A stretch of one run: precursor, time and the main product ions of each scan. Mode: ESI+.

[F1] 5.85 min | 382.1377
# tall
213.038 / 382.134
# medium
335.149 / 379.280 / 379.332
# short
171.064 / 215.023 / 243.098 / 380.287 / 380.337

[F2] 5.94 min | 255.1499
# tall
93.070 / 95.086 / 105.069 / 107.085 / 109.101 / 170.079 / 225.133
# medium
177.085 / 184.095 / 197.102

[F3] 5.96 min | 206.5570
# tall
105.034 / 197.011
# medium
95.048 / 160.992 / 178.999
# short
77.039 / 117.000 / 184.006 / 196.981 / 198.017

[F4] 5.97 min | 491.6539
# tall
149.060 / 334.096
# medium
105.033 / 475.105
# short
215.023 / 285.064 / 335.099 / 371.079 / 389.090 / 476.108

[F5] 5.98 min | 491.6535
# tall
149.060 / 334.096
# medium
105.033 / 371.079 / 475.105
# short
215.022 / 285.064 / 335.099 / 389.090 / 476.108

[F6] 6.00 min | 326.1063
# tall
105.033 / 149.059
# short
106.036 / 150.063 / 181.034 / 199.045 / 207.051 / 225.060 / 303.071

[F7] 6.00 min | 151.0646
# tall
105.035
# medium
77.038 / 95.049 / 149.059
# short
106.038

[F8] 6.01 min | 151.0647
# tall
105.035
# medium
77.038 / 95.049 / 149.059
# short
106.037

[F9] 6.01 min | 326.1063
# tall
105.033 / 149.059
# medium
199.045
# short
95.049 / 106.037 / 150.062 / 181.034 / 207.050 / 225.061 / 303.072

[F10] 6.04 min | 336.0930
# tall
105.033 / 149.059 / 215.022
# medium
150.063 / 179.001 / 197.012
# short
106.037 / 160.991 / 267.053 / 285.064

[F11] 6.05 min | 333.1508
# tall
149.059
# medium
105.033
# short
150.063 / 179.001 / 197.012 / 215.022

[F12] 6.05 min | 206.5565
# tall
105.034 / 179.002 / 197.012
# medium
77.039 / 95.049 / 160.991
# short
106.040 / 117.001 / 184.004 / 198.017

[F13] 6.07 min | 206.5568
# tall
105.034 / 179.001 / 197.011
# medium
95.048 / 160.991
# short
77.039 / 106.038 / 117.000 / 180.006 / 198.016

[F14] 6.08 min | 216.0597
# tall
105.034 / 179.001 / 197.011
# medium
95.049 / 160.991
# short
77.039 / 117.000 / 198.016

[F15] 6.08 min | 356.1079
# tall
105.033 / 149.060
# medium
197.011 / 215.022 / 337.207
# short
147.117 / 160.989 / 179.001 / 285.066 / 311.077

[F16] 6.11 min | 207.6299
# tall
105.034 / 179.001 / 197.012
# medium
77.039 / 95.049 / 106.036
# short
94.059 / 160.992 / 171.032 / 189.044

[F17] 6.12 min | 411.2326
# tall
411.233
# short
105.033 / 133.069 / 159.117 / 215.026 / 227.057 / 245.070 / 373.226 / 397.307 / 409.258

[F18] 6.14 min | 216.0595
# tall
105.033 / 179.001 / 197.011
# medium
160.990
# short
77.038 / 95.049 / 116.999 / 121.029 / 180.007 / 189.041

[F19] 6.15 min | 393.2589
# tall
393.258
# medium
373.225
# short
105.035 / 165.053 / 229.075 / 247.084 / 267.050 / 355.218 / 371.212 / 391.238

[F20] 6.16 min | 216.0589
# tall
105.034 / 179.000 / 197.012
# medium
77.039 / 95.048 / 160.990
# short
121.029 / 153.023 / 171.032 / 189.045

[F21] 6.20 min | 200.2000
# tall
200.199
# short
88.075 / 102.091 / 105.034 / 137.029 / 141.020 / 156.965 / 174.981 / 176.980 / 194.989

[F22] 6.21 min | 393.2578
# tall
355.213 / 373.223 / 391.238 / 393.259
# medium
149.058
# short
105.032 / 245.069 / 247.080 / 353.192 / 356.213

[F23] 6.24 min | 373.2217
# tall
149.059
# medium
105.032 / 249.062 / 371.275
# short
123.043 / 150.063 / 192.999 / 231.052 / 267.073 / 333.120

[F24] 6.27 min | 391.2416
# tall
391.241
# medium
149.059
# short
105.031 / 229.070 / 233.069 / 245.067 / 249.061 / 263.081 / 369.193 / 389.234

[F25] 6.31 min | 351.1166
# tall
351.116
# short
81.033 / 123.116 / 151.111 / 215.022 / 229.073 / 233.074 / 247.083 / 311.184 / 329.194

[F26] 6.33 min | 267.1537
# tall
267.153
# medium
179.001 / 197.009 / 215.019 / 249.144
# short
95.085 / 155.107 / 213.080 / 265.141 / 265.258

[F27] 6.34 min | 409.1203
# tall
409.121
# medium
311.186 / 405.158 / 407.142
# short
247.087 / 329.196 / 351.119 / 369.191 / 407.234 / 407.360

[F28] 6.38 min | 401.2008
# tall
401.202
# medium
149.058 / 215.019 / 345.139 / 399.305
# short
105.032 / 271.069 / 311.182 / 329.195 / 347.209

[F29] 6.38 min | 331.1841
# tall
149.058
# medium
105.033 / 119.048 / 163.073
# short
150.062 / 331.184

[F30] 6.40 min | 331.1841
# tall
149.058
# medium
105.032 / 331.185
# short
119.048 / 128.104 / 150.062 / 156.137 / 163.075 / 311.185 / 329.190

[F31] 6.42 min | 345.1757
# tall
345.176
# medium
105.032 / 289.114
# short
121.099 / 158.980 / 163.074 / 209.068 / 215.040 / 233.052 / 290.121

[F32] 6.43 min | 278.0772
# tall
105.032 / 197.010 / 215.020
# medium
95.049 / 145.016 / 149.056 / 160.991 / 163.025 / 179.001 / 181.037

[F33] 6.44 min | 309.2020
# tall
165.089
# medium
105.032 / 179.104 / 193.119
# short
123.042 / 149.058 / 166.093 / 197.011 / 215.021 / 263.199

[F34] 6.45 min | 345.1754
# tall
289.113 / 345.175
# medium
105.031 / 163.073 / 233.051
# short
95.048 / 158.984 / 197.009 / 215.042 / 290.117

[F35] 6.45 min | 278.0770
# tall
105.032 / 197.010 / 215.019
# medium
95.049 / 145.015 / 149.057 / 160.989 / 163.027 / 178.999 / 181.036

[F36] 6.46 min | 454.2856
# tall
313.270
# medium
314.274 / 405.159
# short
95.085 / 105.031 / 155.008 / 282.275 / 387.145 / 423.166 / 451.260

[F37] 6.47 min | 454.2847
# tall
313.268
# medium
314.276 / 405.155
# short
95.085 / 155.008 / 282.275 / 369.187 / 387.143 / 423.166 / 451.264

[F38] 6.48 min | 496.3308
# tall
184.071
# medium
104.106 / 496.333
# short
124.998 / 163.074 / 185.073 / 261.106 / 313.268

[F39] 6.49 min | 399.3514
# tall
296.290
# medium
297.294 / 311.185 / 329.193 / 337.099
# short
105.032 / 149.057 / 197.005 / 215.020 / 347.203

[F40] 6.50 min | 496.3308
# tall
184.071
# medium
104.105 / 496.331
# short
86.095 / 124.998 / 185.074 / 258.107 / 478.324

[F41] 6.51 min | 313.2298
# tall
149.057
# medium
105.032 / 313.231

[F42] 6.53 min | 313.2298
# tall
149.058
# medium
105.031 / 313.230
# short
150.061 / 215.020

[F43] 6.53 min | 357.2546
# tall
357.255
# medium
105.032 / 163.073
# short
164.075 / 197.011 / 215.020 / 345.190 / 355.278

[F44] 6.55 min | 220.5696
# tall
105.032 / 197.009 / 215.020
# medium
160.988 / 178.999
# short
77.037 / 95.048 / 106.035 / 117.000 / 216.023

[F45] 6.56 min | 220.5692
# tall
105.032 / 178.999 / 197.009 / 215.019
# medium
160.988
# short
77.037 / 95.047 / 106.037 / 198.012 / 216.023

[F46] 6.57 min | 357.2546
# tall
357.254
# medium
105.032 / 163.073
# short
106.036 / 164.078 / 197.010 / 215.019 / 327.176 / 345.187

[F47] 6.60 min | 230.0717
# tall
105.032 / 197.009 / 215.019
# medium
160.988 / 178.999
# short
77.037 / 95.047

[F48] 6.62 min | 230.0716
# tall
105.032 / 197.009 / 215.019
# medium
160.988 / 178.998
# short
77.038 / 95.048 / 198.011

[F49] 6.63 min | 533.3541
# tall
533.354
# medium
531.345
# short
105.032 / 149.057 / 163.072 / 227.123 / 295.066 / 337.096 / 387.199 / 503.130

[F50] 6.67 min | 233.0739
# tall
105.032 / 197.008 / 215.019
# medium
160.988 / 178.999
# short
77.037 / 95.047 / 106.036 / 198.011 / 216.022

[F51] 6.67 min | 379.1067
# tall
105.031 / 163.073 / 337.198
# medium
355.208
# short
106.034 / 149.058 / 164.076 / 197.009 / 215.019 / 319.188

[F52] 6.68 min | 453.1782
# tall
453.178
# short
89.058 / 105.031 / 145.118 / 155.067 / 157.082 / 163.130 / 173.078 / 317.188 / 331.146

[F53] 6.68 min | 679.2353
# tall
365.128
# medium
337.098 / 337.198 / 366.131
# short
335.211 / 338.101 / 338.202 / 355.207

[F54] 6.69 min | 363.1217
# tall
105.031 / 163.072
# medium
106.035 / 164.075 / 197.008 / 215.018
# short
160.988 / 178.998 / 243.093

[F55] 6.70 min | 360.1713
# tall
105.031 / 163.072
# short
106.034 / 164.075 / 178.998 / 197.008 / 215.018

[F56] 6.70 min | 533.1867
# tall
105.031 / 163.072 / 362.119 / 503.125
# medium
301.102 / 399.102 / 504.128 / 521.134
# short
164.075 / 381.092

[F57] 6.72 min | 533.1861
# tall
105.031 / 163.071 / 362.118 / 503.124
# medium
301.102 / 381.091 / 399.101 / 504.127 / 521.133
# short
215.017

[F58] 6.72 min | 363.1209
# tall
105.031 / 163.071
# medium
164.075 / 197.008 / 215.017
# short
106.034 / 160.987 / 178.997 / 243.093

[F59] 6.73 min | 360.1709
# tall
105.031 / 163.071
# short
106.034 / 164.075 / 178.997 / 197.007 / 215.017

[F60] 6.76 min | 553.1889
# tall
553.188
# medium
333.086
# short
105.031 / 106.047 / 163.071 / 334.089 / 431.156 / 432.158 / 473.331 / 487.143

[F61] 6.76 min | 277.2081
# tall
197.007 / 215.017
# medium
105.067 / 160.986 / 178.996 / 277.211
# short
79.050 / 81.032 / 81.065 / 216.020

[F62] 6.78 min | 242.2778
# tall
105.031 / 197.007 / 215.018
# medium
160.988 / 178.997
# short
77.037 / 106.034 / 163.072 / 198.010 / 216.021

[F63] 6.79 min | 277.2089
# tall
197.007 / 215.016
# medium
160.986 / 178.998
# short
81.032 / 93.067 / 95.046 / 95.082 / 105.031 / 133.097

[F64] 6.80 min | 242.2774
# tall
105.031 / 178.997 / 197.007 / 215.016
# medium
160.987
# short
77.036 / 95.046 / 106.034 / 216.019 / 233.028

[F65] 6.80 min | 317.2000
# tall
149.056
# medium
105.031
# short
150.060 / 317.198

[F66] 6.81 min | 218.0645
# tall
105.031 / 197.007 / 215.017
# medium
77.037 / 95.046 / 160.986 / 178.997
# short
106.039 / 116.998 / 150.980

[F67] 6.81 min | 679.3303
# tall
365.125
# medium
337.095 / 337.195 / 366.128 / 679.330
# short
319.185 / 338.099 / 338.199 / 355.205 / 661.317

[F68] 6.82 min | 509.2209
# tall
105.031 / 163.071 / 362.118 / 399.100 / 503.122
# medium
301.100 / 504.125
# short
215.016 / 381.090 / 400.103

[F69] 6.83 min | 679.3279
# tall
337.195 / 365.125
# medium
337.094 / 355.205 / 366.128 / 679.329
# short
319.184 / 338.098 / 338.199 / 677.422

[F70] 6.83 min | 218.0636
# tall
105.030 / 197.006 / 215.017
# medium
178.997
# short
77.035 / 95.046 / 116.998 / 150.979 / 160.988 / 207.045

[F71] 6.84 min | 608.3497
# tall
605.404
# medium
89.057 / 133.082 / 144.073 / 166.086 / 177.107 / 247.198 / 407.192 / 451.216 / 606.407

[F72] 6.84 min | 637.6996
# tall
337.194
# medium
133.082 / 177.107 / 319.186 / 338.198 / 355.205 / 365.124
# short
144.073 / 247.199 / 635.412

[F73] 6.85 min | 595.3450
# tall
595.345
# medium
593.340 / 593.673
# short
89.059 / 133.085 / 144.077 / 177.112 / 247.204 / 407.201 / 451.226

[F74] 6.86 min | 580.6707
# tall
580.670
# medium
578.664 / 578.998
# short
89.059 / 133.085 / 177.111 / 247.205 / 407.201 / 451.227 / 495.254

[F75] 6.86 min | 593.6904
# tall
89.059 / 133.085 / 144.077 / 177.112 / 247.204 / 407.203 / 451.226
# medium
166.090 / 301.152 / 495.253

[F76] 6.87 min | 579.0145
# tall
89.060 / 133.085 / 177.112 / 247.205 / 407.202 / 451.227
# medium
144.077 / 166.090 / 291.230 / 495.251

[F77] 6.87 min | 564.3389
# tall
561.393
# medium
133.085 / 561.484 / 562.395 / 562.487
# short
89.059 / 177.111 / 247.205 / 407.201 / 451.228

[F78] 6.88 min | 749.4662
# tall
749.466
# short
89.062 / 133.089 / 144.081 / 177.117 / 247.212 / 291.239 / 451.240 / 746.456 / 746.964

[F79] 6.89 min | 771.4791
# tall
771.480
# short
133.089 / 144.081 / 166.095 / 177.117 / 247.212 / 291.239 / 768.469 / 768.980 / 769.490

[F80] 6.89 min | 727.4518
# tall
727.452
# short
89.062 / 133.089 / 144.081 / 177.117 / 247.212 / 291.240 / 724.443 / 724.948 / 725.456

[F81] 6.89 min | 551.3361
# tall
549.330 / 549.664 / 551.336
# short
89.062 / 133.089 / 177.117 / 247.212 / 407.214 / 451.239 / 495.269

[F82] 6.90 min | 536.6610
# tall
534.654 / 534.988 / 536.659
# medium
133.089
# short
89.062 / 121.068 / 407.214 / 451.241 / 495.267 / 534.352

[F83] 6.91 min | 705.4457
# tall
705.445
# short
89.063 / 133.090 / 144.082 / 177.119 / 247.214 / 291.243 / 365.148 / 702.436 / 702.940

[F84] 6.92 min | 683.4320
# tall
683.431
# short
89.063 / 133.090 / 144.082 / 177.119 / 247.214 / 451.245 / 680.422 / 680.924 / 681.427

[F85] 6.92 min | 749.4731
# tall
749.473
# short
89.063 / 133.091 / 144.082 / 166.096 / 177.118 / 247.215 / 291.242 / 746.463 / 746.969

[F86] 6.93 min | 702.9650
# tall
133.091 / 177.119 / 247.214 / 291.242
# medium
89.063 / 144.082 / 166.096 / 407.218 / 451.245 / 495.272

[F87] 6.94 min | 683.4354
# tall
683.435
# short
89.063 / 133.091 / 177.119 / 247.216 / 291.243 / 451.247 / 680.426 / 680.927 / 681.430

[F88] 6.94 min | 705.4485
# tall
705.449
# short
89.063 / 133.091 / 144.083 / 177.119 / 247.216 / 291.243 / 702.439 / 702.942 / 703.444

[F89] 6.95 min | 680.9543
# tall
89.063 / 133.091 / 177.119 / 247.216 / 291.244
# medium
144.083 / 166.098 / 365.150 / 407.219 / 451.246

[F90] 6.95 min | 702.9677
# tall
89.063 / 133.091 / 177.120 / 247.216 / 291.243
# medium
144.083 / 166.097 / 407.219 / 451.248 / 495.275

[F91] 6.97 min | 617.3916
# tall
617.391
# short
89.063 / 133.091 / 177.119 / 247.215 / 407.219 / 451.246 / 614.382 / 614.884 / 615.386

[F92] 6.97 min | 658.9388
# tall
89.063 / 133.091 / 177.119 / 247.215 / 291.243
# medium
144.083 / 166.097 / 407.219 / 451.246 / 495.273

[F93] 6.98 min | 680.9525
# tall
89.063 / 133.091 / 177.119 / 247.216 / 291.242 / 365.150
# medium
144.083 / 166.097 / 451.247 / 677.466

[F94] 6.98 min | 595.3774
# tall
595.378
# short
89.063 / 133.091 / 177.119 / 247.215 / 407.219 / 451.246 / 592.368 / 592.870 / 593.371

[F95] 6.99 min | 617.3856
# tall
617.386
# short
89.062 / 133.090 / 177.118 / 247.213 / 319.233 / 451.241 / 614.377 / 614.879 / 615.380

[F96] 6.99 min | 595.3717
# tall
595.372
# short
89.062 / 133.090 / 144.081 / 177.117 / 247.212 / 451.242 / 592.364 / 592.865 / 593.367

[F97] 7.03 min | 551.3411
# tall
551.341
# short
89.062 / 121.067 / 133.089 / 177.116 / 247.211 / 451.239 / 548.333 / 548.834 / 549.336

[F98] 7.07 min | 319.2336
# tall
319.234
# short
149.065 / 150.067 / 181.042 / 207.061 / 221.077 / 233.076 / 251.088 / 277.105 / 317.207

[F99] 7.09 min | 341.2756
# tall
341.276
# medium
105.036 / 163.080
# short
95.087 / 106.040 / 233.076 / 339.226

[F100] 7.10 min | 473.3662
# tall
473.368
# short
89.065 / 133.093 / 471.318

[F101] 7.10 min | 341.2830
# tall
341.283
# medium
105.039 / 163.083
# short
207.066 / 251.092 / 273.115 / 339.240

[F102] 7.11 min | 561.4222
# tall
561.423
# short
89.063 / 133.093 / 144.085 / 177.120 / 558.362 / 558.863 / 559.370

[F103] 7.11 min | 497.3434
# tall
497.344
# short
85.106 / 89.064 / 133.093 / 155.019 / 177.120 / 241.229 / 494.335 / 494.836 / 495.330

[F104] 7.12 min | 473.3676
# tall
473.370
# short
89.064 / 133.093 / 471.320 / 471.350

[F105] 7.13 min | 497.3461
# tall
497.347
# short
85.106 / 89.065 / 133.093 / 144.085 / 177.124 / 241.229 / 494.336 / 494.838 / 495.340

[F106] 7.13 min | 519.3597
# tall
517.398 / 519.361
# short
516.351

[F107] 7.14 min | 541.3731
# tall
541.375
# short
89.064 / 133.094 / 144.085 / 177.122 / 241.230 / 538.366 / 538.866 / 539.371 / 539.675

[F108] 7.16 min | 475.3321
# tall
473.370 / 475.332
# short
472.324 / 472.825

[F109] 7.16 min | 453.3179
# tall
453.318
# medium
450.310 / 450.811
# short
89.064 / 133.093 / 241.232 / 251.094 / 275.125 / 428.292 / 451.313

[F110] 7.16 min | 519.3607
# tall
517.398 / 519.361
# short
89.065 / 133.093 / 516.353 / 516.855

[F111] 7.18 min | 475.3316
# tall
473.369 / 475.332
# medium
472.323
# short
89.064 / 472.825

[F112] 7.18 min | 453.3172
# tall
453.318
# medium
450.309 / 450.811
# short
89.064 / 133.093 / 207.067 / 251.096 / 277.110 / 428.296 / 451.313

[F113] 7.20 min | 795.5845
# tall
795.584
# short
793.568

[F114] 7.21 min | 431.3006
# tall
429.339 / 431.301
# medium
428.292 / 428.793
# short
233.083 / 251.093 / 277.110

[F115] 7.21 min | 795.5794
# tall
795.580
# short
793.566

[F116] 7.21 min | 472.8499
# tall
89.063 / 133.092 / 177.120 / 251.093
# medium
71.090 / 233.081 / 277.108 / 333.203 / 450.309 / 471.323

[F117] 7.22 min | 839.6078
# tall
839.608
# short
133.092 / 837.590

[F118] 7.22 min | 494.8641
# tall
89.064 / 133.092 / 177.121
# medium
85.105 / 144.085 / 155.019 / 233.082 / 289.178 / 472.321 / 492.327

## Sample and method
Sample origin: Homo sapiens
Acquired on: impact
Study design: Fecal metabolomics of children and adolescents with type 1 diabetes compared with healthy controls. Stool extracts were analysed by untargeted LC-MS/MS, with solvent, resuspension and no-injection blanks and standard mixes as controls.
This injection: extract: methanol-water (1:1); method: C18 reverse phase, positive ESI, Bruker Maxis Impact; material: feces; clinical group: healthy
Dataset: SEED Grants - - Fecal
MassIVE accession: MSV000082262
